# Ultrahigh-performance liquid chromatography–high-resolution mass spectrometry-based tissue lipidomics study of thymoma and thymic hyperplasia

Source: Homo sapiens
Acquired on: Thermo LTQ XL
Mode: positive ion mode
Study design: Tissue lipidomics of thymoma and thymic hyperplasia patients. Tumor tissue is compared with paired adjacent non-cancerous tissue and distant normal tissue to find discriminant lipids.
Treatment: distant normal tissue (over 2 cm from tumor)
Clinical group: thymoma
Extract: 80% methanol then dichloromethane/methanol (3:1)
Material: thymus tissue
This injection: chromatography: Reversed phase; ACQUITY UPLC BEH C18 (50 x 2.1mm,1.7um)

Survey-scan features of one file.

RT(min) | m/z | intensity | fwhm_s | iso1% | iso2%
8.01 | 607.586 | 2.0e4 | 29 | 49 | -
8.01 | 886.628 | 1.7e4 | 13 | 57 | -
8.01 | 801.616 | 1.6e4 | 15 | - | -
8.01 | 138.054 | 1.1e4 | 12 | - | -
8.04 | 167.012 | 7.9e3 | 74 | - | -
8.06 | 837.617 | 6.5e4 | 13 | 22 | -
8.06 | 633.602 | 1.5e4 | 36 | - | -
8.06 | 584.523 | 1.2e4 | 16 | 45 | -
8.06 | 302.305 | 9.9e3 | 59 | - | -
8.06 | 706.536 | 7.8e3 | 13 | - | -
8.06 | 794.642 | 7.5e3 | 12 | 49 | -
8.07 | 502.291 | 4.2e4 | 14 | 22 | -
8.07 | 702.585 | 7.9e3 | 11 | - | -
8.09 | 660.638 | 1.5e4 | 56 | - | -
8.11 | 742.572 | 2.9e4 | 13 | 43 | -
8.11 | 137.045 | 2.0e4 | 55 | - | -
8.11 | 792.570 | 1.2e4 | 12 | - | -
8.12 | 782.569 | 9.1e4 | 14 | 43 | -
8.14 | 196.787 | 9.8e3 | 15 | - | -
8.16 | 821.621 | 1.9e4 | 21 | - | -
8.16 | 522.595 | 1.2e4 | 42 | - | -
8.16 | 794.632 | 1.1e4 | 12 | - | -
8.16 | 876.534 | 8.3e3 | 17 | - | -
8.16 | 114.065 | 7.4e3 | 15 | - | -
8.17 | 833.598 | 1.5e4 | 15 | - | -
8.17 | 788.571 | 1.4e4 | 14 | 36 | -
8.17 | 788.508 | 1.3e4 | 11 | 50 | -
8.17 | 788.519 | 1.2e4 | 21 | - | -
8.17 | 789.571 | 7.2e3 | 20 | - | -
8.19 | 810.522 | 1.4e4 | 23 | 47 | -
8.19 | 516.424 | 7.1e3 | 56 | 44 | -
8.21 | 384.346 | 3.8e4 | 76 | - | -
8.22 | 330.336 | 1.8e4 | 54 | - | -
8.22 | 875.530 | 1.3e4 | 22 | - | -
8.22 | 198.679 | 7.2e3 | 29 | - | -
8.24 | 522.523 | 2.6e4 | 11 | 30 | -
8.26 | 798.598 | 5.5e4 | 14 | - | -
8.26 | 103.111 | 2.2e4 | 87 | - | -
8.26 | 594.579 | 1.7e4 | 13 | 45 | -
8.26 | 860.612 | 1.4e4 | 15 | - | -
8.26 | 196.784 | 1.1e4 | 14 | - | -
8.27 | 792.551 | 3.0e4 | 15 | - | -
8.27 | 834.640 | 1.2e4 | 14 | 48 | -
8.27 | 834.630 | 1.2e4 | 14 | - | -
8.27 | 834.559 | 1.0e4 | 16 | 48 | -
8.29 | 103.130 | 1.3e4 | 48 | - | -
8.31 | 724.526 | 4.4e4 | 14 | 35 | 9
8.31 | 603.506 | 8.3e3 | 24 | - | -
8.31 | 861.615 | 8.2e3 | 11 | - | -
8.32 | 793.554 | 1.3e4 | 12 | - | -
8.34 | 820.618 | 3.3e4 | 22 | - | -
8.34 | 799.601 | 2.5e4 | 17 | - | -
8.36 | 834.569 | 1.4e4 | 12 | 43 | -
8.36 | 605.582 | 9.6e3 | 7 | - | -
8.36 | 810.570 | 7.6e3 | 13 | 53 | -
8.37 | 604.579 | 1.4e4 | 10 | - | -
8.37 | 640.550 | 1.0e4 | 13 | - | -
8.37 | 141.113 | 9.1e3 | 26 | - | -
8.37 | 685.608 | 7.2e3 | 16 | 56 | -
8.39 | 704.521 | 9.8e3 | 12 | 48 | -
8.41 | 744.553 | 1.1e4 | 10 | - | -
8.41 | 126.054 | 8.0e3 | 57 | - | -
8.42 | 754.536 | 4.3e4 | 13 | 45 | -
8.42 | 268.300 | 1.9e4 | 12 | - | -
8.42 | 807.614 | 8.4e3 | 14 | - | -
8.42 | 731.489 | 7.9e3 | 13 | - | -
8.44 | 663.452 | 1.0e5 | 11 | 36 | 9
8.44 | 551.301 | 8.1e3 | 16 | - | -
8.44 | 685.433 | 7.5e3 | 9 | - | -
8.46 | 736.542 | 8.7e4 | 10 | 34 | 7
8.46 | 838.619 | 1.3e4 | 18 | - | -
8.46 | 168.123 | 7.6e3 | 64 | - | -
8.47 | 658.538 | 1.8e4 | 13 | 41 | -
8.47 | 708.538 | 1.2e4 | 12 | 38 | -
8.49 | 582.508 | 7.0e4 | 11 | 29 | -
8.49 | 610.539 | 6.9e4 | 14 | 28 | 6
8.49 | 104.070 | 2.7e4 | 86 | - | -
8.49 | 136.061 | 7.7e3 | 35 | - | -
8.50 | 478.291 | 5.1e4 | 13 | 19 | -
8.50 | 862.628 | 1.8e4 | 22 | 50 | -
8.50 | 104.106 | 1.6e4 | 37 | - | -
8.50 | 764.572 | 1.5e4 | 13 | 41 | 35
8.50 | 686.569 | 1.4e4 | 14 | 56 | -
8.50 | 701.530 | 1.3e4 | 27 | - | -
8.50 | 100.735 | 7.3e3 | 7 | - | -
8.52 | 115.122 | 2.4e4 | 54 | - | -
8.52 | 358.367 | 1.7e4 | 78 | - | -
8.52 | 744.568 | 1.1e4 | 14 | 51 | -
8.52 | 800.614 | 9.9e3 | 13 | - | -
8.54 | 113.107 | 3.1e4 | 59 | - | -
8.54 | 274.274 | 2.2e4 | 57 | - | -
8.54 | 744.618 | 1.1e4 | 16 | - | -
8.54 | 980.772 | 8.2e3 | 22 | 46 | -
8.55 | 116.143 | 3.0e4 | 56 | - | -
8.55 | 116.106 | 9.4e3 | 15 | - | -
8.55 | 267.982 | 8.7e3 | 49 | - | -
8.57 | 279.159 | 5.9e4 | 86 | - | -
8.57 | 436.341 | 3.6e4 | 50 | 24 | -
8.57 | 719.604 | 3.2e4 | 12 | 39 | 9
8.57 | 110.059 | 1.3e4 | 33 | - | -
8.57 | 773.611 | 1.1e4 | 15 | - | -
8.59 | 174.160 | 7.1e4 | 54 | - | -
8.59 | 311.013 | 5.2e4 | 86 | - | -
8.59 | 250.956 | 2.2e4 | 54 | - | -
8.59 | 130.086 | 1.8e4 | 61 | - | -
8.59 | 125.107 | 1.7e4 | 58 | - | -
8.59 | 103.122 | 1.7e4 | 51 | - | -
8.59 | 100.111 | 1.7e4 | 12 | - | -
8.59 | 712.585 | 1.2e4 | 11 | 54 | -
8.59 | 324.216 | 9.3e3 | 52 | - | -
8.60 | 145.169 | 6.0e4 | 52 | - | -
8.60 | 117.138 | 3.5e4 | 52 | - | -
8.60 | 684.554 | 1.0e4 | 11 | 41 | -
8.60 | 794.566 | 7.9e3 | 10 | 52 | -
8.62 | 429.404 | 5.4e4 | 52 | - | -
8.62 | 130.158 | 1.7e4 | 52 | - | -
8.62 | 144.101 | 1.3e4 | 57 | - | -
8.62 | 186.043 | 1.0e4 | 57 | - | -
8.62 | 530.345 | 1.0e4 | 57 | - | -
8.62 | 184.169 | 9.4e3 | 75 | - | -
8.62 | 221.060 | 8.9e3 | 24 | - | -
8.62 | 460.267 | 7.5e3 | 16 | - | -
8.67 | 177.033 | 8.7e4 | 9 | - | -
8.67 | 726.544 | 4.7e4 | 10 | 34 | -
8.67 | 750.597 | 2.8e4 | 11 | 39 | -
8.69 | 734.619 | 2.1e4 | 3 | - | -
8.70 | 838.556 | 5.5e4 | 17 | 55 | -
8.70 | 520.507 | 3.1e4 | 13 | 36 | -
8.74 | 752.556 | 4.4e4 | 11 | 46 | -
8.74 | 850.535 | 2.0e4 | 12 | - | -
8.74 | 735.012 | 7.2e3 | 8 | - | -
8.75 | 756.549 | 5.1e4 | 12 | 61 | -
8.75 | 734.498 | 3.9e4 | 15 | - | -
8.75 | 734.417 | 1.5e4 | 6 | 149 | -
8.75 | 735.716 | 7.9e3 | 9 | - | -
8.75 | 734.214 | 7.6e3 | 7 | - | -
8.77 | 700.526 | 2.5e4 | 25 | - | -
8.77 | 734.916 | 1.0e4 | 10 | 105 | -
8.77 | 734.874 | 1.0e4 | 10 | - | -
8.77 | 734.272 | 9.2e3 | 8 | - | -
8.77 | 772.521 | 8.8e3 | 12 | - | -
8.77 | 735.064 | 8.2e3 | 9 | 145 | -
8.77 | 735.262 | 7.8e3 | 8 | - | -
8.78 | 163.128 | 1.4e4 | 6 | - | -
8.78 | 734.288 | 1.3e4 | 9 | 103 | -
8.78 | 734.947 | 1.3e4 | 10 | 102 | -
8.78 | 734.884 | 1.1e4 | 9 | 99 | -
8.78 | 801.566 | 1.1e4 | 6 | - | -
8.78 | 735.147 | 1.0e4 | 9 | - | -
8.78 | 734.257 | 8.8e3 | 6 | - | -
8.78 | 745.555 | 8.4e3 | 7 | - | -
8.78 | 728.825 | 7.9e3 | 8 | - | -
8.80 | 183.645 | 3.9e4 | 15 | - | -
8.80 | 731.571 | 2.2e4 | 10 | 49 | 41
8.80 | 734.808 | 2.0e4 | 6 | 48 | -
8.80 | 183.895 | 1.6e4 | 15 | - | -
8.80 | 734.860 | 1.6e4 | 9 | 91 | -
8.80 | 183.770 | 1.4e4 | 10 | - | -
8.80 | 734.323 | 1.4e4 | 11 | 79 | -
8.80 | 794.711 | 1.3e4 | 7 | - | -
8.80 | 734.845 | 1.2e4 | 10 | - | -
8.80 | 735.000 | 1.2e4 | 6 | - | -
8.80 | 1149.355 | 1.0e4 | 9 | - | -
8.80 | 734.974 | 9.9e3 | 5 | 99 | -
8.80 | 735.131 | 9.5e3 | 5 | 187 | -
8.80 | 1149.840 | 9.2e3 | 12 | - | -
8.80 | 735.071 | 8.8e3 | 8 | 122 | -
8.80 | 163.239 | 7.9e3 | 6 | - | -
8.80 | 740.043 | 7.6e3 | 10 | - | -
8.81 | 735.444 | 2.0e4 | 15 | 31 | -
8.81 | 734.280 | 1.3e4 | 9 | 139 | -
8.81 | 734.938 | 1.3e4 | 5 | 104 | -
8.81 | 734.900 | 1.2e4 | 12 | 72 | -
8.81 | 734.867 | 1.1e4 | 11 | 91 | -
8.81 | 734.982 | 1.1e4 | 9 | 141 | -
8.81 | 618.322 | 9.5e3 | 8 | - | -
8.81 | 966.126 | 9.3e3 | 6 | - | -
8.81 | 736.889 | 9.3e3 | 14 | - | -
8.81 | 734.966 | 7.8e3 | 12 | - | -
8.81 | 840.561 | 7.1e3 | 17 | - | -
8.81 | 735.858 | 7.1e3 | 10 | - | -
8.83 | 734.490 | 6.1e4 | 10 | 48 | 18
8.83 | 735.612 | 5.3e4 | 10 | 26 | -
8.83 | 734.658 | 4.3e4 | 11 | 31 | -
8.83 | 736.597 | 2.1e4 | 9 | - | -
8.83 | 734.421 | 1.9e4 | 11 | 105 | -
8.83 | 735.659 | 1.9e4 | 10 | - | -
8.83 | 734.800 | 1.7e4 | 14 | 32 | -
8.83 | 734.779 | 1.4e4 | 12 | 95 | -
8.83 | 797.620 | 8.8e3 | 10 | - | -
8.83 | 735.376 | 8.7e3 | 6 | - | -
8.83 | 182.904 | 7.4e3 | 14 | - | -
8.84 | 734.477 | 4.0e4 | 11 | 40 | 27
8.84 | 798.597 | 3.5e4 | 12 | - | -
8.84 | 760.483 | 3.2e4 | 8 | - | -
8.84 | 735.646 | 2.4e4 | 11 | - | -
8.84 | 734.733 | 1.8e4 | 12 | - | -
8.84 | 760.772 | 1.5e4 | 5 | - | -
8.84 | 734.311 | 1.4e4 | 10 | 113 | -
8.84 | 1136.341 | 1.3e4 | 8 | - | -
8.84 | 734.835 | 1.2e4 | 11 | - | -
8.84 | 196.782 | 8.7e3 | 5 | - | -
8.86 | 735.512 | 4.1e4 | 14 | - | -
8.86 | 196.785 | 3.0e4 | 6 | - | -
8.86 | 734.443 | 2.9e4 | 11 | 41 | -
8.86 | 730.539 | 1.9e4 | 19 | - | -
8.86 | 851.537 | 1.1e4 | 14 | - | -
8.86 | 734.959 | 1.0e4 | 5 | 121 | -
8.86 | 186.983 | 9.5e3 | 9 | - | -
8.86 | 735.156 | 9.2e3 | 14 | - | -
8.86 | 186.976 | 9.1e3 | 13 | - | -
8.86 | 241.538 | 8.5e3 | 8 | - | -
8.86 | 198.691 | 8.2e3 | 5 | - | -
8.87 | 166.019 | 2.2e4 | 8 | - | -
8.87 | 1162.353 | 1.1e4 | 8 | - | -
8.89 | 761.544 | 4.2e4 | 10 | - | -
8.89 | 186.854 | 2.3e4 | 13 | - | -
8.89 | 731.643 | 2.2e4 | 11 | - | -
8.89 | 760.324 | 1.8e4 | 17 | 88 | -
8.89 | 166.130 | 1.7e4 | 6 | - | -
8.89 | 799.600 | 1.6e4 | 17 | - | -
8.89 | 783.057 | 7.1e3 | 10 | - | -
8.90 | 735.635 | 3.6e4 | 16 | - | -
8.90 | 731.669 | 1.9e4 | 12 | - | -
8.90 | 618.332 | 1.3e4 | 8 | - | -
8.92 | 760.455 | 5.7e4 | 10 | 52 | -
8.92 | 196.791 | 1.7e4 | 6 | - | -
8.92 | 429.398 | 1.5e4 | 9 | - | -
8.92 | 966.142 | 1.1e4 | 8 | - | -
8.92 | 762.016 | 8.5e3 | 10 | - | -
8.92 | 761.121 | 7.5e3 | 5 | - | -
8.93 | 760.671 | 7.5e4 | 17 | - | -
8.93 | 734.612 | 5.8e4 | 6 | 38 | -
8.93 | 168.909 | 3.6e4 | 4 | - | -
8.93 | 731.638 | 2.6e4 | 18 | 73 | -
8.93 | 761.761 | 2.1e4 | 11 | 55 | -
8.93 | 761.197 | 1.5e4 | 8 | - | -
8.93 | 761.014 | 1.4e4 | 6 | 106 | -
8.95 | 760.507 | 7.9e4 | 10 | - | -
8.95 | 762.565 | 4.3e4 | 14 | - | -
8.95 | 762.555 | 3.5e4 | 11 | - | -
8.95 | 273.493 | 3.1e4 | 12 | - | -
8.95 | 760.341 | 2.5e4 | 12 | 100 | -
8.95 | 198.678 | 2.0e4 | 18 | - | -
8.95 | 794.711 | 2.0e4 | 7 | - | -
8.95 | 760.990 | 2.0e4 | 18 | - | -
8.95 | 763.029 | 1.9e4 | 16 | - | -
8.95 | 760.219 | 1.9e4 | 15 | - | -
8.95 | 761.168 | 1.7e4 | 11 | - | -
8.95 | 810.542 | 1.7e4 | 5 | - | -
8.95 | 798.537 | 1.6e4 | 17 | - | -
8.95 | 766.713 | 1.1e4 | 18 | - | -
8.95 | 169.132 | 1.1e4 | 12 | - | -
8.95 | 762.892 | 9.1e3 | 10 | - | -
8.95 | 759.830 | 9.0e3 | 8 | - | -
8.95 | 763.081 | 7.6e3 | 10 | - | -
8.95 | 762.825 | 7.5e3 | 15 | - | -
8.96 | 760.698 | 8.7e4 | 12 | 35 | -
8.96 | 760.475 | 7.3e4 | 12 | - | -
8.96 | 760.679 | 6.7e4 | 14 | - | -
8.96 | 760.463 | 6.4e4 | 8 | 59 | -
8.96 | 760.718 | 5.7e4 | 15 | 43 | 27
8.96 | 169.021 | 5.5e4 | 6 | - | -
8.96 | 760.769 | 4.4e4 | 12 | - | -
8.96 | 196.788 | 4.1e4 | 6 | - | -
8.96 | 761.044 | 2.1e4 | 9 | 92 | -
8.96 | 760.304 | 1.8e4 | 14 | - | -
8.96 | 761.017 | 1.6e4 | 15 | 149 | -
8.96 | 761.136 | 1.4e4 | 13 | - | -
8.96 | 761.029 | 1.4e4 | 11 | 131 | -
8.96 | 760.978 | 1.4e4 | 5 | - | -
8.96 | 754.886 | 1.4e4 | 9 | - | -
8.96 | 766.352 | 1.4e4 | 11 | - | -
8.96 | 761.283 | 1.4e4 | 12 | - | -
8.96 | 762.481 | 1.3e4 | 12 | - | -
8.96 | 772.575 | 1.3e4 | 9 | - | -
8.96 | 214.089 | 1.2e4 | 13 | - | -
8.96 | 761.871 | 1.1e4 | 7 | 147 | -
8.96 | 763.273 | 1.1e4 | 18 | - | -
8.96 | 651.509 | 9.1e3 | 12 | - | -
8.98 | 168.910 | 7.3e4 | 6 | - | -
8.98 | 768.549 | 5.0e4 | 17 | 47 | -
8.98 | 760.496 | 4.9e4 | 22 | 73 | -
8.98 | 760.448 | 4.9e4 | 16 | - | -
8.98 | 760.752 | 4.1e4 | 13 | - | -
8.98 | 190.274 | 3.2e4 | 15 | - | -
8.98 | 760.392 | 2.9e4 | 17 | 192 | -
8.98 | 760.350 | 2.5e4 | 19 | 106 | -
8.98 | 760.265 | 2.1e4 | 10 | - | -
8.98 | 760.313 | 2.0e4 | 16 | 66 | -
8.98 | 760.250 | 1.9e4 | 13 | - | -
8.98 | 761.001 | 1.5e4 | 10 | 97 | -
8.98 | 760.174 | 1.5e4 | 11 | - | -
8.98 | 762.503 | 1.5e4 | 11 | - | -
8.98 | 761.128 | 1.4e4 | 18 | - | -
8.98 | 761.174 | 1.3e4 | 14 | 70 | -
8.98 | 762.442 | 1.3e4 | 12 | 72 | -
8.98 | 760.043 | 9.8e3 | 6 | - | -
8.99 | 761.523 | 6.9e4 | 19 | 28 | -
8.99 | 876.550 | 2.8e4 | 19 | 51 | -
8.99 | 760.934 | 2.4e4 | 17 | 73 | -
8.99 | 761.036 | 2.0e4 | 9 | 92 | -
8.99 | 810.526 | 2.0e4 | 6 | - | -
8.99 | 771.571 | 1.9e4 | 15 | 111 | -
8.99 | 760.970 | 1.8e4 | 12 | - | -
8.99 | 198.685 | 1.6e4 | 6 | - | -
8.99 | 760.120 | 1.2e4 | 15 | - | -
8.99 | 796.066 | 1.1e4 | 16 | - | -
8.99 | 760.147 | 1.0e4 | 10 | - | -
8.99 | 762.838 | 8.9e3 | 7 | - | -
9.01 | 782.564 | 8.1e4 | 18 | 43 | -
9.01 | 190.149 | 6.4e4 | 20 | 15 | -
9.01 | 196.784 | 3.9e4 | 4 | - | -
9.01 | 283.741 | 3.5e4 | 27 | - | -
9.01 | 190.399 | 3.0e4 | 19 | - | -
9.01 | 760.384 | 2.9e4 | 15 | 199 | -
9.01 | 760.333 | 2.6e4 | 11 | 77 | -
9.01 | 760.870 | 2.5e4 | 14 | 76 | -
9.01 | 759.585 | 1.9e4 | 16 | 61 | -
9.01 | 760.297 | 1.9e4 | 13 | 137 | -
9.01 | 761.083 | 1.9e4 | 12 | 113 | -
9.01 | 761.059 | 1.8e4 | 14 | 107 | -
9.01 | 760.897 | 1.7e4 | 14 | 110 | -
9.01 | 761.118 | 1.6e4 | 9 | 202 | -
9.01 | 760.134 | 1.3e4 | 10 | - | -
9.01 | 761.917 | 9.7e3 | 12 | - | -
9.01 | 760.054 | 7.9e3 | 10 | - | -
9.01 | 763.200 | 7.8e3 | 8 | - | -
9.02 | 761.637 | 5.4e4 | 20 | 40 | -
9.02 | 810.561 | 4.8e4 | 7 | 61 | -
9.02 | 760.889 | 3.7e4 | 12 | - | -
9.02 | 760.806 | 3.3e4 | 15 | 50 | -
9.02 | 760.359 | 3.2e4 | 17 | 178 | -
9.02 | 198.682 | 3.0e4 | 6 | - | -
9.02 | 760.288 | 2.7e4 | 15 | 96 | -
9.02 | 760.979 | 2.7e4 | 8 | 140 | -
9.02 | 760.877 | 2.6e4 | 12 | 66 | -
9.02 | 760.277 | 2.3e4 | 15 | 78 | 34
9.02 | 760.942 | 1.9e4 | 14 | 94 | -
9.02 | 761.289 | 1.9e4 | 12 | - | -
9.02 | 761.020 | 1.6e4 | 9 | 94 | -
9.02 | 760.185 | 1.6e4 | 17 | - | -
9.02 | 1175.857 | 1.5e4 | 10 | - | -
9.02 | 761.811 | 1.5e4 | 11 | 55 | -
9.02 | 797.084 | 1.0e4 | 10 | - | -
9.02 | 754.532 | 1.0e4 | 20 | - | -
9.02 | 196.866 | 9.7e3 | 17 | - | -
9.02 | 760.164 | 9.7e3 | 8 | - | -
9.02 | 524.458 | 9.3e3 | 7 | - | -
9.02 | 315.464 | 8.6e3 | 7 | - | -
9.02 | 762.897 | 8.4e3 | 11 | - | -
9.02 | 763.098 | 8.4e3 | 13 | - | -
9.04 | 760.686 | 8.2e4 | 14 | 38 | 15
9.04 | 810.545 | 2.7e4 | 12 | - | -
9.04 | 810.530 | 2.7e4 | 11 | - | -
9.04 | 760.376 | 2.7e4 | 16 | 215 | -
9.04 | 794.724 | 2.2e4 | 9 | - | -
9.04 | 760.855 | 2.1e4 | 19 | 72 | -
9.04 | 760.959 | 2.1e4 | 17 | 81 | -
9.04 | 760.925 | 1.9e4 | 18 | 88 | -
9.04 | 760.198 | 1.7e4 | 16 | - | -
9.04 | 760.241 | 1.6e4 | 16 | - | -
9.04 | 810.479 | 1.4e4 | 10 | - | -
9.04 | 761.859 | 1.3e4 | 15 | - | -
9.04 | 760.097 | 1.2e4 | 12 | - | -
9.04 | 763.335 | 1.1e4 | 15 | - | -
9.04 | 706.574 | 8.9e3 | 14 | - | -
9.05 | 760.481 | 7.2e4 | 4 | 52 | -
9.05 | 771.605 | 2.9e4 | 18 | - | -
9.05 | 760.829 | 2.3e4 | 8 | - | -
9.05 | 761.750 | 2.1e4 | 11 | - | -
9.05 | 760.911 | 2.0e4 | 14 | 73 | -
9.05 | 202.652 | 1.7e4 | 14 | - | -
9.05 | 429.384 | 1.6e4 | 4 | - | -
9.05 | 761.075 | 1.5e4 | 15 | 125 | -
9.05 | 196.251 | 1.4e4 | 12 | - | -
9.05 | 812.541 | 1.2e4 | 20 | - | -
9.05 | 759.569 | 7.8e3 | 11 | - | -
9.05 | 890.652 | 7.1e3 | 13 | - | -
9.07 | 761.658 | 4.9e4 | 16 | 34 | -
9.07 | 760.728 | 4.2e4 | 17 | - | -
9.07 | 761.512 | 4.1e4 | 19 | - | -
9.07 | 761.503 | 3.2e4 | 21 | - | -
9.07 | 198.685 | 2.5e4 | 9 | - | -
9.07 | 760.230 | 1.7e4 | 14 | 77 | -
9.07 | 761.228 | 1.3e4 | 12 | - | -
9.07 | 1175.354 | 9.9e3 | 7 | - | -
9.07 | 202.903 | 9.8e3 | 15 | - | -
9.08 | 761.645 | 3.8e4 | 6 | - | -
9.08 | 196.787 | 3.6e4 | 5 | - | -
9.08 | 760.438 | 3.5e4 | 15 | 66 | 38
9.08 | 760.783 | 3.3e4 | 19 | 40 | -
9.08 | 760.827 | 2.0e4 | 5 | - | -
9.08 | 564.533 | 1.6e4 | 16 | - | -
9.08 | 760.208 | 1.5e4 | 15 | - | -
9.08 | 811.537 | 1.4e4 | 6 | - | -
9.08 | 761.767 | 1.4e4 | 4 | - | -
9.08 | 761.208 | 1.3e4 | 9 | - | -
9.08 | 764.036 | 7.7e3 | 19 | - | -
9.09 | 759.634 | 3.1e4 | 10 | - | -
